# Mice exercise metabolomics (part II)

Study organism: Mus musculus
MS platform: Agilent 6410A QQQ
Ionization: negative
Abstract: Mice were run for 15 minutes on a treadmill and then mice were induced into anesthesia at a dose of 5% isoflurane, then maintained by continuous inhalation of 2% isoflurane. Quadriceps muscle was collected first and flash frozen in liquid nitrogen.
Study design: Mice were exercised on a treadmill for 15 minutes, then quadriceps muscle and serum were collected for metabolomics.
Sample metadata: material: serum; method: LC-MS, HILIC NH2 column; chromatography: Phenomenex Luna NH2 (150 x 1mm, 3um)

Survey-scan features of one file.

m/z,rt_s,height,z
283.270,1001,1.7e3,-
197.965,1001,1.6e3,-
312.912,1001,9.0e2,-
121.033,1001,7.4e2,-
336.905,1002,1.4e3,-
136.939,1002,1.3e3,-
503.280,1002,1.0e3,1
880.023,1002,9.6e2,-
210.937,1003,2.5e3,-
157.127,1003,1.7e3,-
173.006,1003,1.4e3,-
115.080,1003,1.1e3,-
235.994,1004,1.6e3,-
137.032,1004,1.5e3,-
195.817,1004,1.4e3,-
267.041,1004,1.1e3,-
195.910,1004,7.2e2,-
326.968,1005,2.1e3,-
197.814,1005,2.1e3,-
236.000,1005,1.9e3,-
313.976,1005,1.6e3,-
272.889,1005,1.1e3,-
174.962,1005,9.2e2,-
267.046,1008,8.0e2,-
483.997,1008,7.2e2,-
96.976,1009,2.4e3,-
480.082,1009,1.8e3,-
392.950,1009,1.4e3,-
306.998,1009,1.3e3,-
773.060,1009,1.3e3,-
384.018,1009,1.0e3,-
419.035,1009,8.6e2,-
466.000,1009,7.7e2,-
1084.143,1009,7.2e2,-
1062.162,1010,2.7e3,1
730.121,1010,1.3e3,-
419.993,1010,1.2e3,-
1055.198,1010,1.1e3,-
598.011,1010,1.1e3,-
701.109,1010,1.1e3,1
192.992,1010,1.1e3,-
461.975,1010,1.0e3,-
439.054,1010,9.9e2,-
1131.210,1010,9.3e2,1
707.139,1010,9.3e2,-
285.105,1010,8.2e2,-
450.034,1011,2.6e3,-
753.087,1011,2.3e3,1
561.983,1011,1.7e3,-
731.083,1011,1.3e3,1
528.014,1011,1.2e3,-
509.997,1011,9.3e2,-
384.013,1011,9.3e2,-
566.042,1011,7.6e2,-
462.955,1011,7.2e2,-
405.017,1013,1.8e3,-
520.030,1013,1.0e3,-
517.032,1013,7.6e2,-
384.969,1014,2.3e3,-
198.957,1014,1.7e3,-
315.969,1014,8.7e2,-
639.955,1014,7.8e2,-
199.002,1014,7.2e2,-
272.886,1015,1.5e3,-
657.966,1015,9.0e2,-
316.973,1015,8.4e2,-
195.906,1016,8.5e2,-
176.051,1017,1.1e3,-
461.278,1017,8.3e2,-
176.903,1017,8.1e2,-
312.909,1018,1.9e3,-
806.124,1018,1.1e3,-
162.844,1019,1.5e3,-
214.919,1019,1.3e3,-
257.824,1019,1.0e3,-
137.033,1019,7.1e2,-
112.940,1021,2.6e3,-
197.812,1021,2.6e3,-
248.975,1021,2.6e3,-
249.039,1021,1.5e3,-
292.894,1021,1.5e3,-
433.299,1021,1.0e3,-
173.960,1021,8.7e2,-
235.185,1021,7.7e2,-
444.244,1021,7.3e2,-
211.933,1022,8.8e2,-
199.807,1023,1.3e3,-
160.847,1025,1.9e3,-
209.940,1026,1.3e3,-
390.872,1026,8.6e2,-
350.865,1026,8.1e2,-
259.922,1026,7.7e2,-
248.976,1027,2.8e3,-
366.923,1027,1.3e3,-
294.885,1027,1.1e3,-
388.969,1027,8.7e2,-
256.239,1027,8.0e2,-
316.976,1027,7.5e2,-
326.964,1028,2.1e3,-
444.031,1028,1.1e3,-
